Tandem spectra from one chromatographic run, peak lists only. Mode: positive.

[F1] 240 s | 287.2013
peak_list = [(98.974, 168), (119.060, 177), (131.060, 160), (132.067, 382), (145.077, 453), (146.084, 332), (158.086, 127), (159.094, 132), (171.092, 154), (187.130, 132), (191.047, 130), (201.143, 130), (225.051, 127), (229.166, 131), (241.078, 141), (243.185, 419), (271.183, 1000), (272.187, 151)]

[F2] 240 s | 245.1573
peak_list = [(110.066, 319), (119.059, 777), (123.080, 1000), (131.061, 826), (134.100, 608), (142.050, 325), (153.046, 319), (159.048, 319), (161.027, 368), (169.087, 337), (183.097, 566), (187.118, 337), (192.890, 319), (197.122, 319), (201.138, 331), (203.060, 319), (229.091, 374), (241.026, 325)]

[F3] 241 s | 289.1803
peak_list = [(132.069, 239), (137.101, 103), (145.078, 439), (146.084, 410), (147.093, 92), (159.090, 99), (160.101, 87), (173.109, 104), (184.171, 117), (185.053, 92), (187.130, 107), (200.115, 188), (229.172, 110), (243.187, 277), (247.103, 119), (271.181, 755), (272.186, 123), (287.212, 1000)]

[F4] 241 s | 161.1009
peak_list = [(98.974, 155), (104.051, 98), (109.029, 106), (112.109, 83), (116.987, 86), (119.062, 299), (131.060, 285), (132.000, 102), (132.068, 1000), (133.032, 96), (133.070, 120), (134.106, 84), (135.119, 92), (142.067, 86), (143.073, 112), (145.077, 328), (146.080, 122), (159.089, 145)]

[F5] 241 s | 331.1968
peak_list = [(98.973, 433), (132.959, 327), (134.101, 360), (141.116, 1000), (145.101, 308), (178.116, 356), (181.127, 486), (182.077, 303), (199.088, 312), (229.063, 298), (229.989, 303), (231.113, 303), (245.178, 303), (247.084, 356), (254.941, 298), (269.165, 389), (313.214, 351), (329.192, 447)]

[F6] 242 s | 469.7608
peak_list = [(123.084, 474), (124.078, 245), (133.085, 1000), (144.077, 383), (166.134, 348), (177.114, 289), (177.148, 257), (178.129, 324), (185.110, 273), (225.147, 383), (231.045, 411), (284.145, 245), (285.144, 261), (304.161, 292), (308.037, 348), (327.190, 245), (460.244, 245), (467.297, 261)]

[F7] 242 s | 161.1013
peak_list = [(50.066, 81), (52.023, 81), (98.974, 202), (110.975, 84), (118.061, 111), (121.065, 102), (125.059, 84), (128.050, 79), (130.072, 90), (131.061, 203), (132.068, 1000), (140.012, 106), (143.004, 88), (144.067, 90), (145.074, 244), (146.019, 77), (146.083, 86), (156.045, 106)]

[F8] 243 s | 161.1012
peak_list = [(105.065, 117), (118.052, 126), (119.063, 74), (119.068, 152), (120.061, 90), (121.096, 83), (123.078, 91), (128.007, 74), (129.019, 88), (130.946, 81), (131.062, 484), (132.068, 1000), (133.065, 84), (144.048, 79), (145.019, 86), (145.077, 462), (146.086, 252), (148.066, 88)]

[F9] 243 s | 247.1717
peak_list = [(109.108, 99), (120.083, 102), (123.076, 141), (131.060, 220), (132.068, 513), (133.073, 291), (139.011, 97), (145.078, 315), (158.092, 235), (159.097, 177), (161.063, 107), (171.093, 104), (172.090, 129), (173.100, 113), (229.172, 1000), (230.177, 107), (245.165, 123), (247.174, 254)]

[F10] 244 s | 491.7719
peak_list = [(111.040, 591), (123.070, 573), (133.086, 937), (134.096, 600), (140.042, 628), (141.121, 591), (166.092, 1000), (177.109, 791), (180.100, 800), (223.065, 782), (223.128, 600), (251.176, 618), (255.052, 837), (257.062, 582), (257.127, 591), (323.164, 600), (393.217, 609), (435.218, 691)]

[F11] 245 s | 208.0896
peak_list = [(105.020, 78), (106.066, 296), (108.057, 87), (120.082, 271), (125.999, 78), (126.961, 76), (128.985, 140), (134.060, 382), (135.066, 105), (148.076, 1000), (149.080, 176), (150.058, 207), (162.099, 81), (165.077, 151), (166.083, 220), (176.073, 541), (177.058, 116), (177.075, 151)]

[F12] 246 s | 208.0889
peak_list = [(106.064, 380), (107.073, 164), (120.082, 427), (121.102, 183), (122.093, 256), (123.084, 537), (131.072, 209), (133.061, 166), (134.061, 267), (134.093, 190), (148.077, 1000), (149.083, 294), (150.092, 160), (152.108, 151), (165.079, 296), (166.082, 177), (176.073, 802), (206.119, 324)]

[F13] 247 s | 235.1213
peak_list = [(110.103, 147), (131.062, 395), (132.069, 973), (133.072, 197), (135.056, 174), (145.077, 268), (146.081, 174), (157.069, 174), (157.107, 126), (160.096, 147), (171.091, 487), (172.102, 227), (173.112, 151), (179.110, 139), (215.119, 120), (215.154, 1000), (216.160, 219), (233.174, 153)]

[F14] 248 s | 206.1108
peak_list = [(106.064, 164), (107.071, 259), (108.080, 367), (120.079, 93), (130.063, 73), (131.078, 113), (134.059, 990), (135.065, 114), (146.098, 89), (148.076, 193), (149.085, 628), (150.091, 1000), (151.094, 261), (163.099, 366), (164.107, 321), (188.106, 150), (190.086, 209), (191.090, 168)]

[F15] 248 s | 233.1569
peak_list = [(104.046, 58), (112.112, 161), (119.059, 98), (131.061, 355), (132.067, 525), (132.958, 56), (133.073, 135), (133.103, 186), (145.075, 345), (146.085, 115), (157.090, 76), (158.080, 135), (159.094, 98), (171.089, 79), (173.105, 82), (208.964, 61), (215.155, 1000), (216.161, 93)]

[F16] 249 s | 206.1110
peak_list = [(106.064, 263), (107.071, 334), (108.079, 440), (134.061, 934), (135.063, 92), (146.097, 94), (148.074, 209), (149.084, 760), (150.092, 1000), (151.095, 145), (162.088, 167), (163.100, 263), (164.107, 242), (176.068, 81), (186.092, 83), (188.106, 244), (190.087, 205), (191.095, 134)]

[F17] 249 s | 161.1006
peak_list = [(54.043, 93), (92.048, 88), (93.075, 79), (98.977, 74), (117.063, 94), (118.059, 98), (119.055, 78), (126.001, 76), (131.060, 531), (132.067, 1000), (132.101, 93), (132.998, 108), (133.076, 83), (136.956, 74), (139.007, 93), (143.068, 76), (145.075, 280), (146.082, 223)]

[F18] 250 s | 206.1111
peak_list = [(74.892, 94), (99.127, 95), (106.063, 310), (107.072, 222), (108.080, 262), (117.059, 143), (134.059, 1000), (148.076, 203), (148.177, 92), (149.083, 594), (150.092, 632), (163.100, 400), (164.108, 289), (169.028, 108), (178.089, 100), (188.106, 181), (191.097, 217), (204.106, 133)]

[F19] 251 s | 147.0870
peak_list = [(92.046, 41), (104.051, 24), (119.059, 133), (131.061, 453), (132.068, 1000), (133.072, 108)]

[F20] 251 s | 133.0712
peak_list = [(74.927, 165), (91.971, 140), (91.988, 123), (92.049, 1000), (93.047, 198), (100.909, 230), (105.013, 128), (117.065, 181), (118.052, 329), (119.052, 160), (120.042, 148), (123.015, 165), (124.036, 251), (125.059, 177), (131.059, 708)]

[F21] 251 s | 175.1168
peak_list = [(92.044, 23), (101.117, 27), (105.077, 25), (115.051, 24), (118.049, 33), (119.062, 57), (127.003, 20), (128.884, 20), (131.060, 222), (131.129, 23), (132.069, 1000), (133.073, 94), (136.080, 27), (145.076, 156), (146.087, 72), (147.088, 31), (157.083, 31), (159.092, 30)]

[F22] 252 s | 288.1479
peak_list = [(141.114, 286), (145.075, 211), (150.091, 249), (158.092, 243), (160.117, 383), (161.119, 251), (162.094, 234), (171.095, 223), (200.115, 280), (202.128, 600), (203.130, 271), (204.140, 260), (231.127, 431), (243.121, 263), (244.134, 466), (246.150, 1000), (247.097, 209), (253.141, 277)]

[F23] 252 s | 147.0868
peak_list = [(92.048, 26), (104.049, 38), (119.060, 131), (131.061, 525), (132.069, 1000), (133.071, 93)]

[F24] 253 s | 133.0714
peak_list = [(52.997, 230), (55.962, 222), (63.980, 188), (66.884, 197), (72.942, 201), (90.115, 192), (91.041, 176), (91.944, 222), (92.049, 1000), (93.056, 297), (97.978, 222), (104.056, 192), (116.043, 172), (117.099, 217), (118.053, 895), (124.104, 192), (124.894, 205), (131.058, 431)]

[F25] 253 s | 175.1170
peak_list = [(119.061, 44), (123.118, 27), (131.059, 406), (132.069, 1000), (133.073, 96), (136.076, 29), (143.040, 20), (145.075, 101), (146.083, 27), (159.084, 25), (173.108, 20)]

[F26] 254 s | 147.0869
peak_list = [(92.052, 22), (104.049, 47), (119.061, 128), (120.061, 21), (131.061, 436), (132.068, 1000), (133.072, 114)]

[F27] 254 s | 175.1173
peak_list = [(68.019, 21), (94.063, 34), (98.975, 26), (119.059, 86), (131.061, 316), (132.068, 1000), (133.073, 123), (136.081, 28), (145.075, 190), (146.084, 68), (157.070, 28), (159.201, 21)]

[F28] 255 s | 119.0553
peak_list = [(91.035, 719), (92.051, 1000), (115.102, 797), (116.981, 782)]

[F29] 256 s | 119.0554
peak_list = [(91.058, 510), (92.052, 1000)]

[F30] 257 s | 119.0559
peak_list = [(92.047, 225), (106.068, 174), (109.044, 43), (119.059, 1000)]

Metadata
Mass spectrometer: impact
Sample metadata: extract: aerosol headspace collection; method: injection 10 uL; material: sea spray aerosol
Data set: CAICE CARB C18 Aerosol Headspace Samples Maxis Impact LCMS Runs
